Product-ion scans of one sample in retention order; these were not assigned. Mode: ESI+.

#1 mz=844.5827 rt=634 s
[844.5844 100] [337.1066 15] [365.1294 6] [117.0905 5] [203.0504 4] [505.3310 4] [186.1231 3] [621.4371 3] [737.5139 3] [389.2401 3]

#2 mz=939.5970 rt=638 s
[939.6028 100] [337.1070 17] [365.1348 4] [338.1078 4]

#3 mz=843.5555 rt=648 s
[843.5551 100] [337.1021 26] [338.1088 11] [475.2862 7] [591.3743 5] [533.3318 5]

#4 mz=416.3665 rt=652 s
[151.0758 100] [416.3644 27] [191.1061 21] [150.0682 18] [152.0804 15] [177.0918 6] [205.1227 4] [164.0851 3] [192.1125 3] [165.0888 2] [122.0725 2]

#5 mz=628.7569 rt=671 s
[628.7604 100] [505.3340 6] [337.1078 6] [496.8312 4]

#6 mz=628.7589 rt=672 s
[628.7597 100] [337.1069 8] [563.3755 5] [467.3034 5] [505.3313 4] [447.2942 4]

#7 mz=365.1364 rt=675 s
[365.1368 100] [203.0539 11] [243.0978 5]

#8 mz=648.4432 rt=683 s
[337.1051 100] [648.4392 13] [338.1092 11]

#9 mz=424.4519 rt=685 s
[424.4525 100] [200.2033 11] [228.2324 9] [203.0569 5] [256.2657 4] [365.1073 4] [180.9883 3] [115.9679 3] [102.0919 2] [365.1402 2]

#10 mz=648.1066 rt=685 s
[337.1061 100] [648.1068 26] [338.1097 15]

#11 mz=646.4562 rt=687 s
[337.1046 100] [643.7676 6] [338.1075 5] [632.4269 4] [643.4467 4] [203.0536 4] [365.1357 3] [380.2519 3] [438.2918 3] [621.4176 3] [467.3024 3] [447.2941 3] [563.3821 2]

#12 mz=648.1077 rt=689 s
[337.1050 100] [648.1042 36] [338.1086 16]

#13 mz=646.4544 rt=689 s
[337.1060 100] [643.4526 5] [338.1102 4] [632.0842 4] [644.1023 3] [447.2924 3] [389.2581 3] [632.4197 3] [365.1067 3] [475.2954 3] [621.4153 2] [467.8084 2] [117.0940 2]

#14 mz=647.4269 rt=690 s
[337.1056 100] [647.4232 23] [338.1111 11] [632.0927 3] [338.0712 2] [135.0051 2] [632.4279 2]

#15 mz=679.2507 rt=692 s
[365.1372 100] [337.1051 50] [366.1415 26] [338.1102 12] [677.4025 4] [367.1419 3] [339.1107 2]

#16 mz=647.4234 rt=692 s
[337.1058 100] [647.4246 14] [338.1090 8] [632.0855 3] [644.1063 2]

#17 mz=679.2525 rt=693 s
[365.1371 100] [337.1055 45] [366.1408 20] [338.1109 8] [367.1409 3] [677.4088 2]

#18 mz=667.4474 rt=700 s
[667.4517 100] [337.1062 9] [651.7726 6] [203.0510 6] [452.2855 6] [475.2976 5] [87.0454 4] [467.3038 4]

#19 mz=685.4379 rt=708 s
[685.4384 100]

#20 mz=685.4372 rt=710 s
[685.4375 100]

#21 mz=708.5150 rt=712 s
[365.1373 100] [607.3907 56] [551.3304 55] [495.2654 50] [663.4545 40] [608.4003 26] [552.3297 25] [366.1375 22] [496.2719 20] [664.4556 18] [337.1104 18] [439.2068 8] [705.4697 8] [553.3373 6]

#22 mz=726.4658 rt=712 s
[685.4368 100] [686.4424 49] [687.4477 11] [685.2864 2]

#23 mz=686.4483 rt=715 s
[686.4492 100] [670.7895 5] [671.1208 4] [337.1063 4] [481.3100 3] [135.0018 3] [683.4425 3] [475.2935 3] [671.7899 3] [510.3215 2] [359.2062 2] [684.4525 2]

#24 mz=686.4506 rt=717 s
[686.4510 100] [337.1078 10] [671.1192 6] [670.7889 6] [417.2516 5] [475.2858 4] [452.2904 4] [423.7695 4] [533.3307 4] [591.3764 3] [510.3351 3]

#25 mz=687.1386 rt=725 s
[687.1373 100] [685.4338 22] [135.0051 5] [337.1047 5] [409.2737 3] [438.2952 3]

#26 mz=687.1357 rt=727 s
[687.1389 100] [685.4413 16] [616.4957 6] [337.1068 4] [409.7584 3] [563.3744 3]

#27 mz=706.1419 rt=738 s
[365.1360 100] [706.1462 82] [366.1442 25] [337.1053 15] [704.5067 6] [158.9651 5] [690.4703 5] [135.0015 5] [203.0539 5] [510.3296 4]

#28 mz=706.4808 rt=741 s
[706.4832 100] [365.1351 93] [366.1387 22] [337.1072 11] [135.0033 4] [496.8338 4] [704.5187 3] [270.9763 3]

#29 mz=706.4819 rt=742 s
[365.1364 100] [706.4807 99] [366.1421 19] [337.1078 9] [226.9537 9] [704.4939 5] [467.2999 4] [135.0013 4] [190.9080 3]

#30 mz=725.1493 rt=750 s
[725.1478 100] [685.4349 14] [452.2867 8] [510.3311 8] [686.4446 7] [135.0039 6] [721.4844 6] [591.3673 5] [481.3036 5]

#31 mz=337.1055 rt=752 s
[337.1040 100] [203.0535 12] [135.0046 9] [335.1833 4]

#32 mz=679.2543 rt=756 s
[365.1371 100] [337.1062 51] [366.1403 24] [338.1086 12] [367.1427 3] [135.0046 3] [677.4076 2] [226.9516 2]

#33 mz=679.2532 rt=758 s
[365.1371 100] [337.1055 50] [366.1413 23] [338.1078 8] [226.9502 2] [677.4117 2]

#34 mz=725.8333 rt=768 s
[725.8311 100] [685.4294 9]

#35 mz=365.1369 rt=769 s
[365.1357 100] [90.9775 11] [243.0967 8] [105.0343 6] [158.9651 6] [129.9847 5]

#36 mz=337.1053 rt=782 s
[337.1057 100] [135.0024 10] [203.0530 8]

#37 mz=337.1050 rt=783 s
[337.1043 100] [135.0017 10] [203.0522 4]

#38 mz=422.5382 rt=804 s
[149.0121 100] [131.0029 85] [167.0216 44] [112.9910 28] [116.9859 21] [180.9879 20] [393.9681 16]

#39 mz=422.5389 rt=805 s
[149.0112 100] [131.0015 52] [167.0219 41] [393.9644 22] [331.9560 15] [132.0000 12]

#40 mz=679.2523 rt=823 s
[365.1361 100] [337.1052 50] [366.1360 21] [338.1101 13] [622.0228 9] [367.1357 5]

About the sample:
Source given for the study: food metagenome
Mass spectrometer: maXis
Sample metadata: extract: ethanol extraction; method: C18 RP-UHPLC, positive mode, Bruker maXis Impact; beverage category: kombucha; material: blueberry kombucha (homemade)
Data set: GFOP beverage
Accession: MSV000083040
